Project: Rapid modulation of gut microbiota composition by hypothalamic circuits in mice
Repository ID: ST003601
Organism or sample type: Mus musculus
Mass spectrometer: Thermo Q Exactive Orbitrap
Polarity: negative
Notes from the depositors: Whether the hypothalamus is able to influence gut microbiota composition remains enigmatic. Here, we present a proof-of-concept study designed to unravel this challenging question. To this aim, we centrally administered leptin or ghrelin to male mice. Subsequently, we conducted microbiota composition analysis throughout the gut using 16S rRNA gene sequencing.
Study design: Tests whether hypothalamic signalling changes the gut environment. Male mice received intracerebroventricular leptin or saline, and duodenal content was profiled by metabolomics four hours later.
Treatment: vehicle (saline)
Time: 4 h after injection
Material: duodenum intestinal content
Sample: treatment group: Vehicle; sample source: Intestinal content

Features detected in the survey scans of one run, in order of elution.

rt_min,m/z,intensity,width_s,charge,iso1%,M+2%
1.29,220.9629,1.7e5,10,-,-,-
1.29,185.1191,1.3e5,13,-,-,-
1.29,164.0728,3.7e4,16,-,-,-
1.35,96.9611,7.5e5,16,-,-,-
1.35,287.0358,5.4e5,13,-,-,-
1.35,501.3212,4.8e5,13,1,31,-
1.35,127.0030,4.7e5,23,-,-,-
1.35,127.0414,4.2e5,13,-,-,-
1.35,137.0256,3.8e5,17,-,-,-
1.35,349.2022,3.2e5,13,-,-,-
1.35,387.2391,2.9e5,13,-,-,-
1.35,143.0361,2.1e5,30,-,-,-
1.35,369.2286,2.1e5,10,-,-,-
1.35,113.0257,2.0e5,33,-,-,-
1.35,239.1290,1.8e5,10,-,-,-
1.35,367.2129,1.8e5,13,-,-,-
1.35,145.0882,1.6e5,13,-,-,-
1.35,495.3330,1.5e5,13,-,-,-
1.35,251.0596,1.4e5,23,-,-,-
1.35,487.3058,1.2e5,13,-,-,-
1.35,383.2076,1.1e5,10,-,-,-
1.35,365.1972,1.0e5,23,-,-,-
1.35,517.2849,7.3e4,13,-,-,-
1.35,269.1394,7.0e4,13,-,-,-
1.35,100.0050,5.0e4,20,-,-,-
1.40,133.0155,7.0e5,13,-,-,-
1.40,144.9247,6.9e5,10,-,-,-
1.40,71.0140,5.0e5,10,-,-,-
1.40,283.1550,4.8e5,10,-,-,-
1.40,100.9346,2.7e5,20,-,-,-
1.40,87.0093,2.6e5,20,-,-,-
1.40,94.0054,1.8e5,26,-,-,-
1.40,333.1709,1.7e5,10,-,-,-
1.40,191.0105,1.5e5,26,-,-,-
1.40,173.0830,1.4e5,17,-,-,-
1.40,299.1498,1.2e5,20,-,-,-
1.40,299.1864,4.3e4,17,-,-,-
1.46,144.0678,8.1e5,10,-,-,-
1.46,195.0340,7.1e5,13,-,-,-
1.46,405.2646,4.2e5,23,-,-,-
1.46,397.2239,8.3e4,29,-,-,-
1.51,277.1226,8.0e5,13,-,-,-
1.51,403.2349,7.9e5,16,-,-,-
1.51,583.2948,6.1e5,13,1,59,-
1.51,138.9719,5.1e5,16,-,-,-
1.51,394.1703,4.9e5,13,-,-,-
1.51,160.8981,4.7e5,20,-,-,-
1.51,91.9902,4.4e5,16,-,-,-
1.51,153.0205,3.6e5,10,-,-,-
1.51,176.0394,3.5e5,16,-,-,-
1.51,79.9572,3.4e5,26,-,-,-
1.51,171.0786,3.3e5,13,-,-,-
1.51,125.0018,3.0e5,13,-,-,-
1.51,409.1887,2.4e5,16,-,-,-
1.51,79.9552,2.2e5,13,-,-,-
1.51,151.0412,2.2e5,20,-,-,-
1.51,363.2196,2.1e5,13,-,-,-
1.51,399.2036,1.9e5,33,-,-,-
1.51,191.9950,1.3e5,13,-,-,-
1.56,416.2115,6.7e5,10,-,-,-
1.56,120.9977,5.5e5,10,-,-,-
1.56,391.2703,3.0e5,20,-,-,-
1.56,370.1694,2.8e5,16,-,-,-
1.56,449.2219,2.6e5,10,-,-,-
1.56,126.9539,2.6e5,13,-,-,-
1.62,353.0339,6.0e5,13,-,-,-
1.62,477.2492,4.9e5,10,-,-,-
1.62,188.9505,4.6e5,26,-,-,-
1.62,340.2246,3.9e5,16,-,-,-
1.62,511.3272,1.9e5,16,-,-,-
1.62,192.9819,1.0e5,30,-,-,-
1.62,173.0466,8.6e4,16,-,-,-
1.62,154.9999,8.2e4,20,-,-,-
1.62,84.9912,6.8e4,26,-,-,-
1.62,151.9999,5.8e4,29,-,-,-
1.67,261.0073,7.4e5,16,-,-,-
1.67,236.0051,6.1e5,20,-,-,-
1.67,311.0232,3.5e5,13,-,-,-
1.67,425.2771,3.2e5,10,-,-,-
1.67,569.2796,1.4e5,20,-,-,-
1.67,494.2946,1.3e5,10,-,-,-
1.67,346.1335,1.1e5,17,-,-,-
1.67,116.0367,1.1e5,33,-,-,-
1.73,152.9972,7.6e5,10,-,-,-
1.73,388.1801,5.8e5,13,-,-,-
1.73,132.8691,5.7e5,43,-,-,-
1.73,174.0781,2.4e5,16,-,-,-
1.73,415.1998,2.4e5,26,-,-,-
1.73,183.0053,1.7e5,33,-,-,-
1.73,358.1698,1.4e5,20,-,-,-
1.73,243.9682,9.8e4,43,-,-,-
1.78,128.9343,8.4e5,49,-,-,-
1.78,188.0937,7.9e5,13,-,-,-
1.78,344.1828,6.8e5,10,-,-,-
1.78,133.0519,6.3e5,20,-,-,-
1.78,465.3223,3.6e5,16,-,-,-
1.78,159.0310,3.0e5,20,-,-,-
1.78,84.0096,2.5e5,20,-,-,-
1.78,279.0003,2.0e5,13,-,-,-
1.78,379.2130,1.7e5,23,-,-,-
1.78,189.0778,1.4e5,16,-,-,-
1.78,303.0836,9.3e4,40,-,-,-
1.78,411.2620,5.8e4,16,-,-,-
1.84,295.1066,8.3e5,10,-,-,-
1.84,237.0618,6.4e5,20,-,-,-
1.84,241.1197,4.9e5,13,-,-,-
1.84,152.9875,4.0e5,10,-,-,-
1.84,492.2786,3.6e5,17,1,29,-
1.84,321.0825,3.5e5,17,-,-,-
1.84,275.0351,3.3e5,23,-,-,-
1.84,413.2182,2.8e5,23,-,-,-
1.84,595.2769,2.2e5,17,-,-,-
1.84,277.0572,2.2e5,17,-,-,-
1.84,276.0183,1.7e5,20,-,-,-
1.84,411.2030,8.8e4,30,-,-,-
1.84,195.0517,3.9e4,30,-,-,-
1.89,294.0466,8.2e5,13,-,-,-
1.89,389.0914,7.7e5,10,-,-,-
1.89,480.2797,7.3e5,13,1,30,-
1.89,545.2783,5.3e5,13,-,-,-
1.89,213.0411,4.8e5,17,-,-,-
1.89,416.2114,4.7e5,13,1,39,-
1.89,543.2627,4.6e5,17,-,-,-
1.89,499.2734,4.5e5,20,-,-,-
1.89,418.2273,4.1e5,17,1,32,-
1.89,317.0339,4.0e5,13,-,-,-
1.89,153.0204,3.6e5,17,-,-,-
1.89,368.1543,3.2e5,10,-,-,-
1.89,231.9320,3.0e5,26,-,-,-
1.89,127.0413,2.9e5,17,-,-,-
1.89,266.0689,2.8e5,20,-,-,-
1.89,374.1646,2.8e5,20,-,-,-
1.89,536.3044,2.7e5,13,-,-,-
1.89,362.1644,2.6e5,17,-,-,-
1.89,171.0309,2.5e5,20,-,-,-
1.89,259.0225,2.3e5,10,-,-,-
1.89,344.1545,1.9e5,17,-,-,-
1.89,392.1571,1.2e5,10,-,-,-
1.89,162.8403,1.1e5,20,-,-,-
1.89,425.2187,7.1e4,20,-,-,-
1.95,367.0869,5.3e5,20,-,-,-
1.95,151.0446,5.3e5,17,-,-,-
1.95,360.1488,5.0e5,17,1,24,-
1.95,319.1226,3.1e5,17,-,-,-
1.95,476.2481,1.5e5,13,-,-,-
1.95,392.2117,8.5e4,20,-,-,-
2.00,385.1870,7.1e5,20,-,-,-
2.00,291.0358,3.2e5,20,-,-,-
2.00,182.9970,2.3e5,40,-,-,-
2.00,390.1593,1.2e5,17,-,-,-
2.00,90.9938,6.1e4,56,-,-,-
2.06,124.9894,8.6e5,10,-,-,-
2.06,478.3172,5.5e5,17,1,38,-
2.06,91.0012,5.1e5,23,-,-,-
2.06,83.0143,5.0e5,10,-,-,-
2.06,127.0050,4.4e5,10,-,-,-
2.06,525.2525,3.0e5,17,1,33,-
2.06,157.0153,2.9e5,13,-,-,-
2.06,101.0255,2.5e5,20,-,-,-
2.06,888.6814,1.6e5,13,-,-,-
2.06,378.1598,1.6e5,13,-,-,-
2.06,368.9371,1.5e5,13,-,-,-
2.06,183.0052,1.3e5,13,-,-,-
2.06,336.9727,1.3e5,13,-,-,-
2.06,73.9708,9.9e4,43,-,-,-
2.06,302.9490,8.8e4,13,-,-,-
2.12,383.1714,5.4e5,17,-,-,-
2.12,290.0516,5.3e5,13,-,-,-
2.12,385.0812,3.1e5,13,-,-,-
2.12,442.2299,2.7e5,13,-,-,-
2.12,182.9807,2.6e5,37,-,-,-
2.12,300.9524,2.0e5,13,-,-,-
2.12,258.0252,1.4e5,13,-,-,-
2.12,74.0249,1.2e5,23,-,-,-
2.12,387.1676,1.1e5,27,-,-,-
2.12,399.2755,8.2e4,118,-,-,-
2.12,112.9912,7.0e4,17,-,-,-
2.12,183.0553,6.4e4,50,-,-,-
2.17,464.3017,7.3e5,20,-,-,-
2.17,532.2438,6.3e5,20,-,-,-
2.17,305.0701,2.4e5,10,-,-,-
2.17,631.3501,2.0e5,33,-,-,-
2.17,605.3336,6.3e4,20,-,-,-
2.23,865.5059,8.6e5,17,1,66,-
2.23,272.1250,3.5e5,10,-,-,-
2.23,531.2987,2.3e5,27,1,33,-
2.23,841.5064,2.1e5,13,-,-,-
2.23,493.2446,1.4e5,23,-,-,-
2.23,515.3049,1.4e5,30,-,-,-
2.23,286.1294,1.3e5,13,-,-,-
2.23,342.2039,9.8e4,20,-,-,-
2.23,148.0451,8.3e4,13,-,-,-
2.23,318.1384,6.6e4,30,-,-,-
2.23,126.9305,4.2e4,20,-,-,-
2.28,349.0025,7.9e5,13,1,18,-
2.28,491.2285,6.1e5,13,-,-,-
2.28,181.0516,5.9e5,13,-,-,-
2.28,376.1439,5.7e5,17,1,16,-
2.28,203.9978,4.4e5,13,-,-,-
2.28,132.8691,4.2e5,20,-,-,-
2.28,330.1674,2.3e5,13,-,-,-
2.28,442.1908,2.0e5,13,-,-,-
2.28,397.2458,2.0e5,23,-,-,-
2.28,291.0001,1.9e5,13,-,-,-
2.28,383.2302,1.8e5,17,-,-,-
2.28,381.2284,1.7e5,17,-,-,-
2.28,659.3446,1.7e5,17,-,-,-
2.28,165.0421,1.7e5,13,-,-,-
2.28,427.2345,1.0e5,17,-,-,-
2.28,443.2298,4.9e4,23,-,-,-
2.34,146.0470,6.0e5,10,-,-,-
2.34,253.0177,5.0e5,13,-,-,-
2.34,390.1959,3.4e5,23,1,21,-
2.34,356.1540,3.2e5,20,1,16,-
2.34,229.1196,2.3e5,10,-,-,-
2.34,249.0077,2.3e5,13,-,-,-
2.34,215.1041,1.4e5,13,-,-,-
2.34,211.0091,1.1e5,13,-,-,-
2.34,191.0205,7.5e4,56,-,-,-
2.34,411.2614,7.1e4,13,-,-,-
2.34,109.0419,4.1e4,16,-,-,-
2.39,540.3358,7.2e5,20,1,29,-
2.39,503.2130,6.7e5,13,1,26,-
2.39,91.0015,4.8e5,43,-,-,-
2.39,150.9815,4.1e5,16,-,-,-
2.39,351.0182,3.9e5,13,-,-,-
2.39,347.1351,3.5e5,13,-,-,-
2.39,298.9996,3.1e5,10,-,-,-
2.39,232.0653,2.7e5,13,-,-,-
2.39,242.9470,2.6e5,20,-,-,-
2.39,450.1976,2.6e5,10,1,44,-
2.39,178.0004,2.6e5,16,-,-,-
2.39,423.1789,2.5e5,10,-,-,-
2.39,180.0388,2.3e5,13,-,-,-
2.39,289.0201,2.2e5,13,-,-,-
2.39,329.1178,2.1e5,13,-,-,-
2.39,72.0173,2.0e5,10,-,-,-
2.39,374.1281,1.9e5,16,-,-,-
2.39,244.9440,1.8e5,16,-,-,-
2.39,79.9572,1.7e5,13,-,-,-
2.39,417.2135,1.7e5,16,-,-,-
2.39,174.0781,1.7e5,23,-,-,-
2.39,245.1143,1.6e5,20,-,-,-
2.39,795.5184,1.5e5,16,-,-,-
2.39,90.9810,1.4e5,115,-,-,-
2.39,214.9297,1.4e5,10,-,-,-
2.39,169.0154,1.3e5,16,-,-,-
2.39,632.3541,9.4e4,27,-,-,-
2.39,425.1796,8.4e4,13,-,-,-
2.39,162.8952,7.0e4,16,-,-,-
2.39,372.1492,6.9e4,20,-,-,-
2.39,118.0524,6.3e4,174,-,-,-
2.39,200.0211,5.5e4,20,-,-,-
2.45,431.2289,7.0e5,26,1,21,-
2.45,132.8691,5.3e5,39,-,-,-
2.45,793.5046,3.4e5,16,1,37,-
2.45,134.8663,2.8e5,62,-,-,-
2.45,539.3232,2.5e5,29,-,-,-
2.45,142.0521,2.3e5,23,-,-,-
2.45,376.1801,2.2e5,36,-,-,-
2.45,495.2234,2.1e5,13,-,-,-
2.45,357.1780,1.6e5,13,-,-,-
2.45,79.9567,1.4e5,29,-,-,-
2.45,403.1547,1.3e5,13,-,-,-
2.45,160.8980,6.3e4,46,-,-,-
2.50,203.0206,6.3e5,13,-,-,-
2.50,445.2081,4.7e5,10,-,-,-
2.50,182.9976,2.7e5,82,-,-,-
2.50,293.0514,2.3e5,13,-,-,-
2.50,138.0321,1.0e5,39,-,-,-
2.50,153.0317,5.3e4,42,-,-,-
2.50,327.2332,4.6e4,46,-,-,-
2.56,379.1393,7.9e5,13,-,-,-
2.56,273.0380,5.2e5,13,-,-,-
2.56,271.0046,4.6e5,20,-,-,-
2.56,334.1331,3.8e5,23,-,-,-
2.56,180.0347,3.2e5,16,-,-,-
2.56,413.2185,1.9e5,20,-,-,-
2.56,91.9907,1.6e5,29,-,-,-
2.56,183.0053,1.4e5,33,-,-,-
2.56,145.0631,1.1e5,16,-,-,-
2.56,579.3909,9.2e4,13,-,-,-
2.56,126.0322,5.4e4,72,-,-,-
2.56,110.0260,4.5e4,65,-,-,-
2.56,91.0150,4.2e4,43,-,-,-
2.61,319.0971,8.5e5,10,-,-,-
2.61,771.5204,8.2e5,13,1,48,-
2.61,723.4991,8.0e5,13,1,45,-
2.61,393.0653,7.0e5,13,-,-,-
2.61,75.0090,6.4e5,20,-,-,-
2.61,751.5319,5.1e5,13,-,-,-
2.61,401.2046,4.9e5,13,-,-,-
2.61,105.0205,4.6e5,16,-,-,-
2.61,130.9312,4.3e5,13,-,-,-
2.61,545.2781,4.3e5,13,-,-,-
2.61,169.0517,4.1e5,56,-,-,-
2.61,83.0255,4.0e5,33,-,-,-
2.61,267.0276,3.8e5,33,-,-,-
2.61,251.0596,3.7e5,13,-,-,-
2.61,492.2428,3.5e5,13,-,-,-
2.61,367.0132,3.5e5,10,-,-,-
2.61,202.0728,3.4e5,13,-,-,-
2.61,245.9842,3.2e5,13,-,-,-
2.61,368.1178,3.1e5,13,-,-,-
2.61,190.0189,3.1e5,10,-,-,-
2.61,725.5132,3.0e5,13,-,-,-
2.61,369.2145,3.0e5,13,-,-,-
2.61,513.2523,2.8e5,26,-,-,-
2.61,84.0096,2.8e5,13,-,-,-
2.61,237.0804,2.6e5,10,-,-,-
2.61,364.9977,2.5e5,10,-,-,-
2.61,159.0310,2.4e5,13,-,-,-
2.61,391.2702,2.4e5,29,-,-,-
2.61,221.0308,2.3e5,20,-,-,-
2.61,82.9465,2.3e5,13,-,-,-
2.61,285.0074,2.2e5,13,-,-,-
2.61,103.0048,2.2e5,13,-,-,-
2.61,144.9246,2.2e5,55,-,-,-
2.61,296.9816,2.0e5,20,-,-,-
2.61,259.0224,2.0e5,16,-,-,-
2.61,399.1669,1.9e5,13,-,-,-
2.61,254.0153,1.9e5,49,-,-,-
2.61,552.2991,1.9e5,13,-,-,-
2.61,386.1645,1.9e5,13,-,-,-
2.61,427.1980,1.8e5,16,-,-,-
2.61,265.1478,1.8e5,13,-,-,-
2.61,139.0050,1.8e5,16,-,-,-
2.61,348.1489,1.8e5,16,-,-,-
2.61,118.9053,1.8e5,23,-,-,-
2.61,172.0084,1.7e5,13,-,-,-
2.61,661.3599,1.7e5,13,-,-,-
2.61,144.9930,1.6e5,20,-,-,-
2.61,408.1338,1.6e5,16,-,-,-
2.61,72.9933,1.5e5,13,-,-,-
2.61,102.0207,1.5e5,13,-,-,-
2.61,115.0413,1.4e5,20,-,-,-
2.61,124.0716,1.3e5,26,-,-,-
2.61,311.1687,1.3e5,16,-,-,-
2.61,87.0065,1.3e5,13,-,-,-
2.61,84.9437,1.1e5,23,-,-,-
2.61,205.0723,1.1e5,29,-,-,-
2.61,116.9085,1.1e5,33,-,-,-
2.61,124.0165,1.0e5,73,-,-,-
2.61,237.0257,9.7e4,49,-,-,-
2.61,126.0210,9.3e4,66,-,-,-
2.61,114.0209,9.2e4,26,-,-,-
2.61,166.0156,9.2e4,82,-,-,-
2.61,137.0255,8.4e4,10,-,-,-
2.61,174.0241,7.6e4,23,-,-,-
2.61,69.0095,7.5e4,20,-,-,-
2.61,136.9926,7.5e4,23,-,-,-
2.61,116.9299,7.0e4,20,-,-,-
2.61,100.0049,6.6e4,56,-,-,-
2.61,316.1515,6.5e4,23,-,-,-
2.61,140.0365,6.3e4,86,-,-,-
2.61,120.9026,6.1e4,42,-,-,-
2.61,354.1383,5.9e4,33,-,-,-
2.61,346.1334,5.8e4,29,-,-,-
2.61,156.0063,5.8e4,33,-,-,-
2.61,158.0107,5.4e4,23,-,-,-
2.61,286.0415,5.3e4,26,-,-,-
2.61,92.9755,4.6e4,52,-,-,-
2.66,352.1225,5.4e5,16,1,15,-
2.66,727.5301,4.7e5,23,-,-,-
2.66,246.9919,4.6e5,20,-,-,-
2.66,193.0512,4.4e5,16,-,-,-
2.66,154.9854,2.2e5,13,-,-,-
2.66,96.0099,2.2e5,92,-,-,-
2.66,390.1597,1.6e5,26,-,-,-
2.66,137.0369,1.5e5,16,-,-,-
2.66,163.0412,1.2e5,23,-,-,-
2.66,431.1924,9.6e4,23,-,-,-
2.66,140.0114,8.7e4,46,-,-,-
2.66,137.0004,5.3e4,101,-,-,-
2.66,217.0658,3.9e4,20,-,-,-
2.72,496.3037,1.6e5,29,-,-,-
2.72,228.9826,1.5e5,16,-,-,-
2.72,527.2966,5.1e4,20,-,-,-
2.77,244.0286,3.0e5,16,-,-,-
2.77,419.2290,2.1e5,19,-,-,-
2.77,293.0778,1.8e5,13,-,-,-
2.77,471.2424,6.7e4,23,-,-,-
2.77,114.9911,5.4e4,26,-,-,-
2.77,371.1348,3.6e4,29,-,-,-
2.83,134.0505,7.5e5,16,-,-,-
2.83,190.0729,7.5e5,13,-,-,-
2.83,699.4994,6.7e5,23,1,40,-
2.83,164.0132,3.7e5,16,-,-,-
2.83,443.1925,2.4e5,16,-,-,-
2.83,205.0296,2.4e5,13,-,-,-
2.83,138.0572,1.9e5,20,-,-,-
2.83,233.0129,1.9e5,13,-,-,-
2.83,257.0777,1.8e5,13,-,-,-
2.83,308.0987,1.8e5,13,-,-,-
2.83,507.2234,1.8e5,13,-,-,-
2.83,166.0101,1.6e5,16,-,-,-
2.83,191.0319,1.6e5,13,-,-,-
2.83,174.0418,1.2e5,16,-,-,-
2.83,162.9835,1.2e5,167,-,-,-
2.83,129.0337,1.1e5,10,-,-,-
